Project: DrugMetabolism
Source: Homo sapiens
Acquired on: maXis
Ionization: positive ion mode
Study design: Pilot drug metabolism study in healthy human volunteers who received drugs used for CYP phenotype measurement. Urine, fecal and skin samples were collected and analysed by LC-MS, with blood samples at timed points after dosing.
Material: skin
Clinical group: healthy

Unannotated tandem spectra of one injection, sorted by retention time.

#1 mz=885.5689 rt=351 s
   Ion m/z  Intensity
=====================
  367.1139       0.03
  411.1405       0.01
  427.3011       0.03
  439.3573       0.02
  445.3106       0.03
  489.3402       0.04
  533.3668       0.04
  865.5975       0.01
  883.5701       0.02
  885.5658       1.00

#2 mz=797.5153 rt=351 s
   Ion m/z  Intensity
=====================
  367.1129       0.03
  383.2770       0.02
  401.2863       0.03
  445.3139       0.04
  446.3192       0.02
  489.3419       0.04
  507.2704       0.02
  777.5403       0.02
  795.5390       0.02
  797.5156       1.00

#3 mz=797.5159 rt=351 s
   Ion m/z  Intensity
=====================
  323.0859       0.01
  357.2589       0.01
  367.1129       0.02
  401.2851       0.01
  445.3152       0.05
  489.3351       0.02
  490.3478       0.01
  795.4909       0.01
  795.5549       0.02
  797.5156       1.00

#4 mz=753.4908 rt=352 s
   Ion m/z  Intensity
=====================
  323.0834       0.03
  357.2601       0.01
  367.1128       0.05
  401.2859       0.05
  445.3142       0.07
  446.3192       0.03
  489.3359       0.02
  751.5141       0.02
  751.6397       0.01
  753.4880       1.00

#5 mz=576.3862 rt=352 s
   Ion m/z  Intensity
=====================
   89.0529       0.03
  133.0834       0.05
  199.1224       0.04
  232.1234       0.04
  313.2418       0.03
  437.2247       0.06
  494.8129       0.03
  565.3900       0.02
  573.9003       0.02
  576.3856       1.00

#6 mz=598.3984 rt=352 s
   Ion m/z  Intensity
=====================
   89.0528       0.07
  169.0212       0.05
  177.1125       0.05
  320.1780       0.04
  461.2683       0.03
  515.3931       0.04
  565.3909       0.04
  595.4166       0.06
  596.4255       0.03
  598.3969       1.00

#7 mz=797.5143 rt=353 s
   Ion m/z  Intensity
=====================
  323.0862       0.02
  367.1118       0.03
  401.2894       0.03
  445.3144       0.06
  446.3101       0.01
  489.3385       0.04
  551.2956       0.01
  777.5408       0.01
  795.5482       0.02
  797.5137       1.00

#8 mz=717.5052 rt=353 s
   Ion m/z  Intensity
=====================
  117.0855       0.71
  175.1298       0.68
  186.1225       0.83
  215.1418       1.00
  244.1655       0.50
  273.1865       0.54
  302.2080       0.56
  447.2945       0.51
  621.4191       0.43
  715.5270       0.38

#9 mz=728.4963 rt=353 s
   Ion m/z  Intensity
=====================
  117.0869       0.03
  175.1296       0.03
  233.1751       0.03
  337.1049       0.10
  505.3387       0.03
  724.9703       0.04
  725.4609       0.06
  726.0223       0.03
  726.5212       0.02
  728.4968       1.00

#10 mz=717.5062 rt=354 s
   Ion m/z  Intensity
=====================
  117.0860       0.65
  157.1001       0.39
  175.1308       0.66
  186.1217       0.94
  215.1436       1.00
  244.1646       0.72
  273.1873       0.60
  389.2522       0.40
  447.2939       0.47
  505.3355       0.42

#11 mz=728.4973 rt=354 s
   Ion m/z  Intensity
=====================
  117.0871       0.03
  175.1305       0.03
  186.1252       0.03
  215.1463       0.03
  337.1044       0.03
  724.9698       0.03
  725.4808       0.02
  726.0106       0.04
  726.5192       0.03
  728.4961       1.00

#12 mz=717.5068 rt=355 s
   Ion m/z  Intensity
=====================
  117.0868       0.74
  157.0998       0.44
  175.1301       0.52
  186.1217       0.97
  215.1440       0.88
  244.1651       1.00
  273.1859       0.59
  302.2065       0.44
  447.2923       0.43
  505.3361       0.39

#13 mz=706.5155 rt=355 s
   Ion m/z  Intensity
=====================
   99.0752       0.27
  108.0811       0.54
  117.0860       0.77
  137.1022       0.46
  157.1187       0.29
  166.1254       0.42
  175.1305       0.96
  204.1521       0.48
  233.1730       1.00
  291.2158       0.48

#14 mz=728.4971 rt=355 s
   Ion m/z  Intensity
=====================
  117.0838       0.02
  175.1281       0.03
  186.1203       0.02
  233.1731       0.01
  273.1885       0.02
  724.9675       0.02
  725.4573       0.02
  726.0181       0.03
  726.5193       0.04
  728.4973       1.00

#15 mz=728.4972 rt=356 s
   Ion m/z  Intensity
=====================
   99.0763       0.01
  117.0877       0.02
  175.1316       0.01
  244.1656       0.02
  273.1841       0.01
  273.2408       0.01
  725.4887       0.02
  726.0183       0.04
  726.5078       0.02
  728.4966       1.00

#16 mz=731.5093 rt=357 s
   Ion m/z  Intensity
=====================
  117.0866       0.04
  175.1291       0.03
  727.4872       0.10
  727.9909       0.25
  728.4964       1.00
  728.9993       0.87
  729.5000       0.41
  730.0025       0.16
  731.5083       0.20

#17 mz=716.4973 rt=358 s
   Ion m/z  Intensity
=====================
  117.0859       0.29
  175.1290       0.32
  186.1207       0.53
  215.1446       0.60
  244.1651       0.45
  273.1875       0.39
  387.2337       0.28
  713.4733       1.00
  713.9774       0.70
  714.4781       0.38

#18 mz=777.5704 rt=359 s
   Ion m/z  Intensity
=====================
  117.0879       0.02
  175.1404       0.02
  229.2144       0.03
  233.1733       0.03
  273.2420       0.02
  459.2631       0.02
  774.4877       0.03
  774.9974       0.02
  775.5327       0.46
  777.5691       1.00

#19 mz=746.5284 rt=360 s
   Ion m/z  Intensity
=====================
  117.0854       0.56
  175.1297       0.63
  186.1226       1.00
  215.1451       0.65
  233.1738       0.55
  244.1657       0.68
  273.1836       0.53
  447.2936       0.53
  563.3769       0.57
  731.5050       0.79

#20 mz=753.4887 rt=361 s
   Ion m/z  Intensity
=====================
  175.1305       0.02
  215.1470       0.02
  279.0605       0.03
  323.0883       0.02
  357.2562       0.03
  401.2879       0.05
  402.2954       0.02
  445.3196       0.02
  751.5288       0.02
  753.4892       1.00

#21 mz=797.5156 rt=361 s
   Ion m/z  Intensity
=====================
  323.0865       0.03
  367.1113       0.02
  401.2861       0.04
  445.3109       0.04
  489.3423       0.03
  793.5414       0.02
  794.0254       0.03
  794.5245       0.02
  795.5487       0.03
  797.5149       1.00

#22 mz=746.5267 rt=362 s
   Ion m/z  Intensity
=====================
  117.0863       0.95
  175.1314       0.60
  186.1226       1.00
  215.1443       0.76
  233.1739       0.50
  244.1658       0.65
  273.1859       0.65
  302.2070       0.70
  331.2293       0.47
  505.3332       0.44

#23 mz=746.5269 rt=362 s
   Ion m/z  Intensity
=====================
  117.0861       0.70
  175.1301       0.56
  186.1216       1.00
  215.1441       0.78
  233.1741       0.38
  244.1645       0.80
  273.1853       0.67
  302.2072       0.58
  331.2259       0.39
  505.3381       0.31

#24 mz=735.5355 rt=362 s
   Ion m/z  Intensity
=====================
  108.0810       0.59
  117.0864       0.64
  137.1032       0.54
  166.1259       0.37
  175.1304       1.00
  204.1520       0.43
  233.1733       0.67
  262.1932       0.40
  291.2161       0.40
  733.5457       0.28

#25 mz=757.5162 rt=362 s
   Ion m/z  Intensity
=====================
  215.1434       0.02
  273.1889       0.02
  323.0850       0.02
  401.2850       0.02
  447.2891       0.02
  753.4865       0.14
  754.4948       0.20
  755.0356       0.03
  755.5037       0.07
  757.5173       1.00

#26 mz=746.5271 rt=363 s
   Ion m/z  Intensity
=====================
  117.0867       0.76
  175.1308       0.59
  186.1218       1.00
  215.1433       0.93
  233.1737       0.36
  244.1652       0.95
  273.1856       0.83
  302.2072       0.56
  389.2514       0.40
  447.2931       0.49

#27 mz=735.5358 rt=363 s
   Ion m/z  Intensity
=====================
  108.0811       0.56
  115.0707       0.30
  117.0862       0.65
  137.1026       0.50
  166.1253       0.33
  175.1306       0.77
  204.1518       0.49
  233.1733       1.00
  262.1942       0.34
  291.2155       0.45

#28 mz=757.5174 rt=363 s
   Ion m/z  Intensity
=====================
  186.1219       0.02
  273.1855       0.01
  401.2868       0.01
  445.3163       0.01
  679.4568       0.01
  753.4860       0.09
  754.4905       0.15
  755.0399       0.03
  755.5324       0.06
  757.5165       1.00

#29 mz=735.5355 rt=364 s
   Ion m/z  Intensity
=====================
  108.0812       0.47
  115.0704       0.28
  117.0863       0.69
  137.1029       0.50
  166.1248       0.37
  175.1300       0.89
  204.1524       0.57
  233.1730       1.00
  262.1951       0.43
  291.2156       0.33

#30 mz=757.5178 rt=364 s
   Ion m/z  Intensity
=====================
  244.1652       0.01
  273.1849       0.01
  302.2062       0.01
  401.2896       0.02
  753.4907       0.08
  754.4922       0.15
  755.0355       0.03
  755.4975       0.05
  755.5313       0.05
  757.5177       1.00

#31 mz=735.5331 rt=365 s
   Ion m/z  Intensity
=====================
  108.0808       0.53
  117.0862       0.86
  137.1027       0.58
  157.1192       0.43
  166.1240       0.45
  175.1311       0.92
  204.1532       0.68
  233.1736       1.00
  262.1945       0.49
  291.2155       0.44

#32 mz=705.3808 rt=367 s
   Ion m/z  Intensity
=====================
  323.0894       0.04
  357.2632       0.12
  365.1343       0.07
  401.2849       0.07
  585.4349       0.06
  687.4840       0.09
  702.5102       0.05
  703.4565       0.05
  703.5195       0.08
  705.3810       1.00

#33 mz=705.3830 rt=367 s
   Ion m/z  Intensity
=====================
  175.1305       0.05
  279.0592       0.05
  357.2567       0.05
  365.1355       0.07
  687.4778       0.10
  688.4804       0.07
  689.4938       0.04
  702.5189       0.04
  703.4272       0.05
  705.3841       1.00

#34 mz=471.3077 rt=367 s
   Ion m/z  Intensity
=====================
   83.0805       0.06
   98.0992       0.04
  109.0973       0.04
  125.0572       0.03
  235.9288       0.04
  330.8151       0.05
  406.9767       0.04
  468.3520       0.07
  469.3860       0.53
  471.3078       1.00

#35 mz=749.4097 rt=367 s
   Ion m/z  Intensity
=====================
  117.0882       0.14
  157.1004       0.08
  186.1242       0.21
  215.1437       0.09
  244.1640       0.15
  273.1835       0.09
  401.2865       0.11
  731.5095       0.15
  745.5132       0.14
  749.4103       1.00

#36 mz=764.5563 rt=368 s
   Ion m/z  Intensity
=====================
   87.0380       0.32
  115.0691       0.31
  117.0857       0.87
  137.1029       0.84
  166.1273       0.31
  175.1305       1.00
  204.1535       0.49
  233.1735       0.99
  262.1949       0.39
  291.2122       0.69

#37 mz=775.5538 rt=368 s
   Ion m/z  Intensity
=====================
  117.0863       1.00
  175.1299       0.63
  215.1421       0.40
  233.1753       0.44
  244.1637       0.82
  273.1873       0.59
  447.2890       0.40
  505.3293       0.56
  691.5004       0.55
  692.5046       0.55

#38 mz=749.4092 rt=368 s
   Ion m/z  Intensity
=====================
  175.1313       0.11
  186.1220       0.06
  244.1660       0.07
  273.1844       0.06
  445.3167       0.07
  447.2912       0.07
  731.4953       0.06
  745.5062       0.06
  745.8452       0.11
  749.4088       1.00

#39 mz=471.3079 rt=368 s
   Ion m/z  Intensity
=====================
  173.1342       0.05
  183.1144       0.04
  195.1110       0.05
  247.1263       0.05
  303.1414       0.04
  416.2511       0.05
  453.0845       0.04
  468.3813       0.08
  469.3914       0.16
  471.3071       1.00

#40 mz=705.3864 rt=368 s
   Ion m/z  Intensity
=====================
  177.1113       0.04
  323.0916       0.05
  357.2533       0.04
  365.1378       0.17
  401.2860       0.17
  625.4859       0.06
  687.4825       0.09
  702.5271       0.04
  703.5180       0.04
  705.3842       1.00

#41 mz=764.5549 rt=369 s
   Ion m/z  Intensity
=====================
  108.0810       0.36
  115.0703       0.33
  117.0856       0.99
  137.1032       0.30
  166.1253       0.43
  175.1308       1.00
  204.1517       0.67
  233.1725       1.00
  262.1963       0.63
  291.2164       0.46

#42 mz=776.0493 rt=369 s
   Ion m/z  Intensity
=====================
  117.0867       0.93
  175.1312       0.84
  186.1216       1.00
  215.1421       0.80
  244.1630       0.87
  302.2080       0.65
  447.2936       0.47
  563.3781       0.62
  621.4256       0.47
  679.4622       0.65

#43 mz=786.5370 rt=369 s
   Ion m/z  Intensity
=====================
  157.1022       0.03
  186.1231       0.03
  337.1049       0.04
  365.1402       0.05
  691.4993       0.04
  783.5917       0.12
  783.8635       0.03
  784.0575       0.05
  784.5605       0.09
  786.5375       1.00

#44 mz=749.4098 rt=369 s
   Ion m/z  Intensity
=====================
  117.0885       0.10
  175.1300       0.08
  186.1211       0.06
  401.2841       0.07
  447.2881       0.05
  629.4599       0.06
  687.4881       0.05
  745.5170       0.11
  746.9529       0.06
  749.4117       1.00

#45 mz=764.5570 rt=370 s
   Ion m/z  Intensity
=====================
  108.0815       0.39
  115.0702       0.30
  117.0871       0.59
  137.1032       0.36
  166.1244       0.34
  175.1302       1.00
  204.1524       0.53
  233.1735       0.84
  262.1940       0.54
  291.2157       0.29

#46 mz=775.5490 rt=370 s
   Ion m/z  Intensity
=====================
  117.0857       0.72
  175.1301       0.50
  186.1221       0.89
  215.1436       0.66
  233.1729       0.46
  244.1668       1.00
  273.1841       0.61
  447.2930       0.57
  505.3346       0.42
  563.3776       0.41

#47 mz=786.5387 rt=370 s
   Ion m/z  Intensity
=====================
  175.1309       0.02
  186.1240       0.02
  233.1709       0.02
  365.1352       0.02
  691.4956       0.03
  783.5399       0.03
  783.5916       0.05
  784.5607       0.06
  785.0308       0.04
  786.5374       1.00

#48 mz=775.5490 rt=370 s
   Ion m/z  Intensity
=====================
  117.0866       0.83
  175.1303       0.77
  186.1223       1.00
  215.1434       0.90
  233.1741       0.52
  244.1643       0.98
  273.1856       0.91
  302.2087       0.68
  331.2267       0.48
  447.2945       0.45

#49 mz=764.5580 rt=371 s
   Ion m/z  Intensity
=====================
  108.0805       0.46
  117.0866       0.59
  137.1032       0.36
  157.1197       0.30
  166.1247       0.34
  175.1305       0.95
  204.1523       0.37
  233.1737       1.00
  262.1937       0.47
  291.2159       0.44

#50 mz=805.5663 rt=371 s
   Ion m/z  Intensity
=====================
  175.1307       0.79
  186.1230       0.81
  215.1420       1.00
  244.1651       0.88
  273.1868       0.82
  302.2055       0.54
  389.2613       0.57
  447.2926       0.58
  505.3390       0.72
  563.3723       0.51

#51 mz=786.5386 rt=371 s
   Ion m/z  Intensity
=====================
  117.0855       0.02
  215.1438       0.01
  273.1858       0.01
  331.2272       0.01
  365.1364       0.01
  783.5454       0.01
  783.5903       0.03
  784.0631       0.05
  784.5638       0.08
  786.5391       1.00

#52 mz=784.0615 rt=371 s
   Ion m/z  Intensity
=====================
  117.0870       0.21
  175.1304       0.20
  186.1213       0.19
  233.1741       0.24
  273.1826       0.22
  302.2123       0.19
  365.1393       0.23
  563.3820       0.24
  781.5723       0.21
  784.0625       1.00

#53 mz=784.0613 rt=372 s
   Ion m/z  Intensity
=====================
  117.0886       0.24
  186.1215       0.26
  215.1427       0.20
  244.1663       0.22
  273.1877       0.18
  331.2328       0.20
  389.2479       0.17
  447.2974       0.26
  781.5853       0.18
  784.0613       1.00

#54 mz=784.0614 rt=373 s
   Ion m/z  Intensity
=====================
  117.0855       0.22
  175.1305       0.24
  244.1647       0.17
  273.1880       0.33
  447.2900       0.18
  505.3314       0.15
  563.3798       0.17
  775.5519       0.15
  781.5938       0.13
  784.0625       1.00

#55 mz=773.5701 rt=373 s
   Ion m/z  Intensity
=====================
  117.0863       0.69
  175.1312       0.50
  186.1222       1.00
  215.1429       0.87
  244.1641       0.75
  273.1872       0.97
  447.2950       0.65
  563.3766       0.51
  771.5158       0.76
  772.0206       0.54

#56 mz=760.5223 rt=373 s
   Ion m/z  Intensity
=====================
   99.0744       0.31
  108.0806       0.60
  115.0705       0.29
  117.0865       0.83
  137.1029       0.55
  166.1250       0.35
  175.1307       1.00
  204.1521       0.52
  233.1743       0.93
  291.2141       0.38

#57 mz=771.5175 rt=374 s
   Ion m/z  Intensity
=====================
  117.0872       0.73
  175.1285       0.47
  186.1232       1.00
  215.1445       0.82
  244.1638       0.58
  273.1870       0.60
  302.2068       0.49
  447.2922       0.49
  768.5063       0.46
  771.5129       0.88

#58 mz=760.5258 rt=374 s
   Ion m/z  Intensity
=====================
  108.0809       0.59
  115.0716       0.44
  117.0861       0.90
  137.1025       0.49
  166.1260       0.42
  175.1309       0.85
  204.1510       0.46
  233.1734       1.00
  262.1933       0.53
  291.2151       0.37

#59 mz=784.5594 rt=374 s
   Ion m/z  Intensity
=====================
   99.0775       0.24
  117.0856       0.31
  157.1194       0.33
  175.1322       0.66
  186.1203       0.59
  447.2917       0.30
  505.3343       0.38
  563.3755       0.39
  783.0540       0.63
  784.5653       1.00

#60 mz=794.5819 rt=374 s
   Ion m/z  Intensity
=====================
  108.0812       0.40
  115.0719       0.34
  117.0848       0.41
  137.1045       0.36
  166.1238       0.47
  175.1301       1.00
  204.1524       0.60
  233.1738       0.73
  291.2148       0.46
  791.5525       0.29

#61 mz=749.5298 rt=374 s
   Ion m/z  Intensity
=====================
   99.0757       0.51
  115.0716       0.50
  117.0865       0.55
  175.1296       1.00
  233.1727       0.45
  273.1890       0.35
  291.2160       0.42
  745.5179       0.37
  745.8475       0.34
  749.5222       0.45

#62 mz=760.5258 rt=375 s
   Ion m/z  Intensity
=====================
   99.0752       0.34
  101.0913       0.37
  108.0814       0.31
  117.0861       0.62
  137.1024       0.47
  166.1244       0.39
  175.1298       1.00
  204.1521       0.51
  233.1736       0.74
  262.1959       0.50

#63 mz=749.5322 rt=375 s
   Ion m/z  Intensity
=====================
   87.0384       0.39
  108.0810       0.44
  117.0877       0.88
  137.1026       0.91
  166.1231       0.42
  175.1313       1.00
  731.5018       0.45
  745.5149       0.41
  745.8458       0.60
  746.1850       0.66

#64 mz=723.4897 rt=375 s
   Ion m/z  Intensity
=====================
  117.0859       0.29
  137.1033       0.16
  166.1241       0.13
  175.1295       0.30
  495.2616       0.23
  496.2622       0.14
  551.3311       0.26
  607.3915       0.50
  663.4593       1.00
  664.4520       0.42

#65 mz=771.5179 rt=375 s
   Ion m/z  Intensity
=====================
  117.0875       0.39
  157.0995       0.51
  186.1216       0.49
  215.1428       0.62
  273.1832       0.46
  505.3347       0.34
  563.3806       0.34
  767.5054       0.42
  768.5131       0.78
  771.5119       1.00

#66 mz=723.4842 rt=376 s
   Ion m/z  Intensity
=====================
  117.0872       0.25
  233.1770       0.18
  495.2694       0.38
  551.3345       0.35
  607.3906       0.41
  608.3967       0.21
  663.4517       1.00
  664.4567       0.67
  685.4338       0.25
  723.4795       0.80

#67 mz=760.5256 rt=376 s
   Ion m/z  Intensity
=====================
   87.0394       0.29
  108.0797       0.22
  117.0859       1.00
  137.1030       0.40
  175.1312       0.47
  200.1205       0.25
  204.1528       0.45
  233.1733       0.48
  262.1970       0.33
  291.2135       0.42

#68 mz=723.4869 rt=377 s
   Ion m/z  Intensity
=====================
  495.2692       0.19
  551.3324       0.36
  552.3326       0.14
  607.3914       0.37
  608.3941       0.17
  663.4554       1.00
  664.4629       0.45
  665.4626       0.11
  685.4388       0.21
  723.4804       0.35

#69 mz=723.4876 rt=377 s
   Ion m/z  Intensity
=====================
  495.2691       0.21
  551.3294       0.28
  552.3312       0.15
  607.3901       0.46
  608.3955       0.24
  663.4529       1.00
  664.4587       0.50
  665.4583       0.14
  685.4364       0.19
  723.4780       0.27

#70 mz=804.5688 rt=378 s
   Ion m/z  Intensity
=====================
   99.0744       0.56
  175.1318       0.72
  186.1210       0.50
  215.1452       0.50
  233.1757       0.52
  244.1642       0.59
  273.1863       1.00
  302.2067       0.63
  447.2922       0.56
  505.3366       0.48

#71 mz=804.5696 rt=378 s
   Ion m/z  Intensity
=====================
  117.0859       0.72
  157.1198       0.50
  175.1309       0.55
  186.1224       0.76
  215.1460       0.59
  244.1651       0.67
  273.1867       1.00
  563.3828       0.62
  621.4219       0.50
  679.4549       0.53

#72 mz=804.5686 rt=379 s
   Ion m/z  Intensity
=====================
  117.0866       1.00
  175.1301       0.57
  186.1224       0.67
  215.1424       0.67
  233.1734       0.41
  244.1643       0.82
  273.1863       0.70
  302.2069       0.60
  331.2268       0.55
  447.2936       0.50

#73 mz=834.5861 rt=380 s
   Ion m/z  Intensity
=====================
  175.1291       1.00
  186.1225       0.92
  215.1446       0.62
  244.1650       0.66
  273.1835       0.72
  302.2063       0.65
  331.2273       0.87
  389.2697       0.64
  447.2959       0.68
  505.3371       0.55

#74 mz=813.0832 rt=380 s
   Ion m/z  Intensity
=====================
   99.0758       0.10
  175.1277       0.16
  233.1726       0.13
  291.2191       0.09
  447.2958       0.14
  563.3768       0.12
  621.4236       0.12
  805.0780       0.11
  811.5283       1.00
  813.0813       0.51

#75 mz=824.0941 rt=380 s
   Ion m/z  Intensity
=====================
  115.0717       0.27
  117.0870       0.45
  137.1026       0.41
  157.1182       0.25
  175.1301       0.83
  204.1531       0.45
  233.1735       1.00
  262.1947       0.48
  291.2149       0.43
  822.5411       0.28

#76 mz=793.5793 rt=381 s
   Ion m/z  Intensity
=====================
  108.0808       0.45
  115.0709       0.26
  117.0863       0.63
  137.1024       0.43
  166.1248       0.38
  175.1306       0.88
  204.1522       0.52
  233.1735       1.00
  262.1951       0.40
  291.2166       0.49

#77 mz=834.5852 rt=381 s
   Ion m/z  Intensity
=====================
  175.1299       0.78
  186.1215       0.97
  215.1432       0.79
  233.1732       0.86
  244.1643       1.00
  273.1865       0.88
  302.2078       0.69
  331.2319       0.62
  389.2530       0.63
  505.3376       0.70

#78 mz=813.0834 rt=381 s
   Ion m/z  Intensity
=====================
  157.1005       0.22
  175.1321       0.22
  186.1225       0.17
  215.1431       0.17
  331.2245       0.18
  389.2501       0.17
  505.3373       0.16
  621.4250       0.17
  811.5319       1.00
  813.0820       0.91

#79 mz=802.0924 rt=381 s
   Ion m/z  Intensity
=====================
  117.0867       0.63
  175.1290       0.63
  186.1208       1.00
  215.1437       0.87
  244.1648       0.97
  273.1870       0.93
  302.2074       0.60
  447.2948       0.56
  505.3339       0.53
  800.5370       0.53

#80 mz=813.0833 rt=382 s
   Ion m/z  Intensity
=====================
  186.1218       0.22
  244.1668       0.22
  273.1840       0.17
  302.2061       0.19
  331.2248       0.17
  389.2531       0.21
  447.2945       0.17
  621.4186       0.20
  811.5286       0.92
  813.0840       1.00

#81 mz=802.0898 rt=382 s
   Ion m/z  Intensity
=====================
  175.1293       0.61
  186.1221       0.89
  215.1431       0.71
  244.1656       1.00
  273.1871       0.95
  302.2081       0.67
  389.2536       0.64
  447.2977       0.51
  563.3759       0.55
  800.5383       0.70

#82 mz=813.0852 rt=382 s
   Ion m/z  Intensity
=====================
  117.0878       0.14
  175.1292       0.18
  302.2047       0.16
  563.3846       0.16
  652.5920       0.17
  679.4667       0.21
  737.5007       0.18
  795.5507       0.15
  811.5359       0.89
  813.0818       1.00

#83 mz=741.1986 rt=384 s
   Ion m/z  Intensity
=====================
  117.0857       0.16
  239.0956       0.23
  299.0615       1.00
  301.0550       0.16
  359.0274       0.20
  415.0388       0.27
  416.0349       0.20
  429.0876       0.40
  503.1075       0.51
  739.5743       0.23

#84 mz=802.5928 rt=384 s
   Ion m/z  Intensity
=====================
  117.0859       0.65
  175.1311       0.66
  186.1220       0.82
  215.1441       0.68
  244.1642       0.81
  302.2084       0.62
  447.2914       0.59
  621.4213       0.66
  800.5353       1.00
  801.0407       0.70

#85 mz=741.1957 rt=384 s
   Ion m/z  Intensity
=====================
  239.0922       0.25
  299.0607       1.00
  300.0617       0.26
  355.0687       0.26
  359.0270       0.37
  415.0347       0.24
  429.0899       0.41
  430.0901       0.31
  503.1084       0.69
  504.1059       0.29

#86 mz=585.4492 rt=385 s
   Ion m/z  Intensity
=====================
  281.2555       0.07
  338.1138       0.05
  397.3483       0.15
  398.3413       0.14
  411.3627       1.00
  412.3610       0.27
  425.3739       0.07
  475.1853       0.05
  531.2568       0.06
  583.4605       0.24

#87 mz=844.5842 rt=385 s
   Ion m/z  Intensity
=====================
  159.1331       0.08
  214.1308       0.09
  233.1719       0.08
  273.1788       0.08
  302.7232       0.10
  447.2885       0.09
  841.5440       0.51
  841.9180       0.30
  842.5659       0.29
  844.5820       1.00

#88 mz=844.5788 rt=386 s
   Ion m/z  Intensity
=====================
  101.0907       0.06
  166.1240       0.06
  175.1322       0.09
  233.1752       0.06
  841.5457       0.34
  841.9119       0.05
  842.1040       0.11
  842.2515       0.06
  842.5872       0.24
  844.5774       1.00

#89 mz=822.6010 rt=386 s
   Ion m/z  Intensity
=====================
   99.0752       0.25
  108.0795       0.35
  117.0859       0.58
  157.1182       0.34
  175.1306       1.00
  204.1537       0.43
  215.1662       0.21
  233.1733       0.48
  262.1904       0.35
  291.2188       0.42

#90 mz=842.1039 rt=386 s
   Ion m/z  Intensity
=====================
  117.0880       1.00
  175.1277       0.60
  233.1740       0.88
  273.1874       0.50
  489.3567       0.47
  545.3663       0.48
  680.4554       0.58
  795.5413       0.69
  838.6547       0.46
  842.0965       0.75

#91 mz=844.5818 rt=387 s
   Ion m/z  Intensity
=====================
  157.1010       0.04
  215.1436       0.06
  244.1633       0.05
  291.2154       0.04
  505.3391       0.04
  841.5423       0.10
  842.1002       0.05
  842.5542       0.14
  842.6172       0.05
  844.5811       1.00

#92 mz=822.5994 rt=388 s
   Ion m/z  Intensity
=====================
  108.0809       0.34
  117.0874       0.52
  137.1031       0.45
  157.1199       0.29
  166.1264       0.34
  175.1310       0.73
  204.1520       0.47
  233.1733       1.00
  262.1951       0.41
  291.2157       0.41

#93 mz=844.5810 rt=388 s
   Ion m/z  Intensity
=====================
  117.0885       0.03
  233.1737       0.02
  679.4563       0.03
  841.0897       0.05
  841.5527       0.06
  842.1069       0.10
  842.2475       0.03
  842.5557       0.07
  842.5958       0.10
  844.5812       1.00

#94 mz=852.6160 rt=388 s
   Ion m/z  Intensity
=====================
  117.0886       0.69
  137.1043       0.52
  157.1175       0.35
  175.1305       0.60
  204.1522       0.59
  233.1738       1.00
  262.1960       0.27
  349.2553       0.38
  849.5657       0.35
  850.5744       0.23

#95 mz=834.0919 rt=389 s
   Ion m/z  Intensity
=====================
  117.0860       0.78
  175.1317       0.92
  186.1233       1.00
  244.1660       0.66
  273.1858       0.79
  302.2082       0.75
  389.2537       0.81
  505.3346       0.71
  621.4201       0.87
  737.4997       0.66

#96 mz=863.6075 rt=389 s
   Ion m/z  Intensity
=====================
   99.0736       0.56
  117.0866       0.93
  157.0995       0.68
  175.1306       0.75
  186.1219       0.93
  215.1439       0.66
  233.1729       0.70
  244.1646       0.72
  273.1844       1.00
  302.2115       0.69

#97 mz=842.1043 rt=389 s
   Ion m/z  Intensity
=====================
  101.0908       0.21
  117.0862       0.20
  175.1300       0.28
  186.1235       0.22
  233.1765       0.32
  365.1324       0.21
  447.2990       0.23
  505.3329       0.21
  795.5388       0.19
  842.0944       1.00

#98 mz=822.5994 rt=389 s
   Ion m/z  Intensity
=====================
  108.0805       0.41
  115.0701       0.41
  117.0867       0.86
  137.1037       0.38
  166.1256       0.38
  175.1309       1.00
  204.1513       0.50
  233.1741       0.98
  262.1942       0.47
  291.2175       0.57

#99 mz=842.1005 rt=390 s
   Ion m/z  Intensity
=====================
  175.1278       0.31
  215.1454       0.25
  389.2542       0.27
  447.2965       0.23
  505.3322       0.36
  621.4189       0.18
  679.4578       0.24
  737.4958       0.24
  795.5460       0.26
  842.1085       1.00

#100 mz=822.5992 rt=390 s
   Ion m/z  Intensity
=====================
  108.0808       0.30
  117.0865       0.81
  137.1029       0.35
  157.1193       0.29
  166.1253       0.35
  175.1304       1.00
  204.1523       0.46
  233.1739       0.88
  262.1954       0.51
  291.2157       0.54

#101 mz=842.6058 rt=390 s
   Ion m/z  Intensity
=====================
  117.0863       0.40
  157.1170       0.24
  175.1319       0.27
  186.1193       0.36
  447.2962       0.30
  505.3310       0.23
  563.3792       0.24
  621.4187       0.36
  737.4999       0.27
  842.6082       1.00

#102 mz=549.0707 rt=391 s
   Ion m/z  Intensity
=====================
   87.0374       0.29
  101.0908       0.19
  108.0804       0.63
  115.0705       0.39
  117.0865       1.00
  137.1023       0.19
  157.1189       0.26
  175.1288       0.51
  233.1721       0.33
  291.2189       0.20

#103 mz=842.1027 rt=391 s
   Ion m/z  Intensity
=====================
  117.0858       0.26
  186.1211       0.15
  233.1771       0.12
  244.1643       0.13
  273.1877       0.18
  389.2511       0.18
  525.3563       0.14
  621.4252       0.14
  737.5023       0.13
  842.1021       1.00

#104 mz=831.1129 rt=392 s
   Ion m/z  Intensity
=====================
  117.0866       0.65
  175.1304       0.63
  186.1221       1.00
  244.1643       0.79
  273.1860       0.83
  447.2943       0.65
  563.3788       0.66
  679.4617       0.59
  737.4977       0.54
  829.5609       0.56

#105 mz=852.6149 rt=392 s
   Ion m/z  Intensity
=====================
  101.0913       0.31
  115.0722       0.30
  117.0866       0.46
  166.1243       0.32
  175.1303       1.00
  204.1521       0.34
  233.1734       0.89
  262.1940       0.58
  291.2162       0.57
  349.2568       0.38

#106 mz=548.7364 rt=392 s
   Ion m/z  Intensity
=====================
   87.0380       0.25
  108.0807       0.85
  115.0678       0.19
  117.0867       1.00
  137.1030       0.73
  157.1185       0.32
  166.1261       0.20
  175.1311       0.61
  233.1733       0.56
  262.2505       0.23

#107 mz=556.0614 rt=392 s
   Ion m/z  Intensity
=====================
   87.0382       0.27
   99.0754       0.25
  108.0819       0.51
  117.0867       1.00
  137.1029       0.73
  157.1014       0.27
  175.1302       0.54
  215.1478       0.27
  411.3517       0.28
  447.2953       0.26

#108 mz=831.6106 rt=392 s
   Ion m/z  Intensity
=====================
  117.0871       0.53
  175.1307       0.48
  186.1220       0.79
  215.1439       0.54
  244.1655       1.00
  273.1862       0.78
  505.3352       0.54
  563.3772       0.56
  621.4150       0.50
  737.5003       0.56

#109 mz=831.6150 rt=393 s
   Ion m/z  Intensity
=====================
  117.0865       0.74
  186.1215       0.90
  215.1435       0.80
  244.1652       0.79
  273.1869       1.00
  302.2067       0.73
  505.3361       0.63
  563.3794       0.64
  621.4166       0.69
  679.4590       0.63

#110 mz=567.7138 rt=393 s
   Ion m/z  Intensity
=====================
   99.0767       0.52
  117.0898       0.46
  137.1047       0.73
  157.1208       0.41
  193.7708       0.60
  194.1025       0.45
  213.1169       1.00
  261.1370       0.58
  310.2957       0.41
  565.5819       0.99

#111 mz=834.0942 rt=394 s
   Ion m/z  Intensity
=====================
  117.0874       0.87
  175.1296       0.61
  186.1211       0.84
  215.1427       0.92
  244.1650       1.00
  273.1869       0.98
  302.2074       0.61
  389.2561       0.42
  563.3754       0.52
  679.4629       0.45

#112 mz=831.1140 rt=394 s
   Ion m/z  Intensity
=====================
  117.0867       0.84
  175.1301       0.87
  186.1213       0.87
  215.1433       0.94
  244.1655       0.77
  273.1860       1.00
  302.2076       0.97
  447.2903       0.97
  679.4582       0.92
  737.4987       0.78

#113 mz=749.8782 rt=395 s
   Ion m/z  Intensity
=====================
  108.0803       0.57
  157.1236       0.45
  166.1205       0.55
  175.1275       0.47
  195.1447       1.00
  215.1511       0.45
  233.1730       0.71
  251.1872       0.33
  317.8853       0.34
  325.3262       0.42

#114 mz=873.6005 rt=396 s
   Ion m/z  Intensity
=====================
  215.1427       0.09
  447.2988       0.06
  505.3311       0.08
  738.4565       0.08
  869.5690       0.06
  870.6241       0.10
  870.6512       0.11
  871.1345       0.14
  871.6414       0.10
  873.5963       1.00

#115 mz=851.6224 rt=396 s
   Ion m/z  Intensity
=====================
   87.0388       0.42
   99.0758       0.38
  117.0862       0.71
  137.1020       0.45
  166.1261       0.65
  175.1311       1.00
  204.1531       0.57
  233.1745       0.81
  262.1976       0.46
  291.2194       0.94

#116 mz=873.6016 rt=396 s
   Ion m/z  Intensity
=====================
  175.1311       0.06
  233.1728       0.09
  244.1669       0.04
  505.3347       0.04
  853.5850       0.07
  870.6197       0.05
  871.1245       0.20
  871.6271       0.18
  872.0681       0.04
  873.6011       1.00

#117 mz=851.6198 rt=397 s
   Ion m/z  Intensity
=====================
  101.0915       0.30
  115.0711       0.30
  117.0868       0.43
  137.1021       0.29
  157.1174       0.35
  175.1298       0.65
  233.1730       1.00
  262.1952       0.45
  291.2170       0.55
  349.2593       0.30

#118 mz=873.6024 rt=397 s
   Ion m/z  Intensity
=====================
   99.0757       0.05
  117.0862       0.03
  244.1604       0.03
  447.2951       0.04
  737.5001       0.04
  795.5269       0.03
  869.5635       0.03
  871.1155       0.07
  871.6255       0.08
  873.5998       1.00
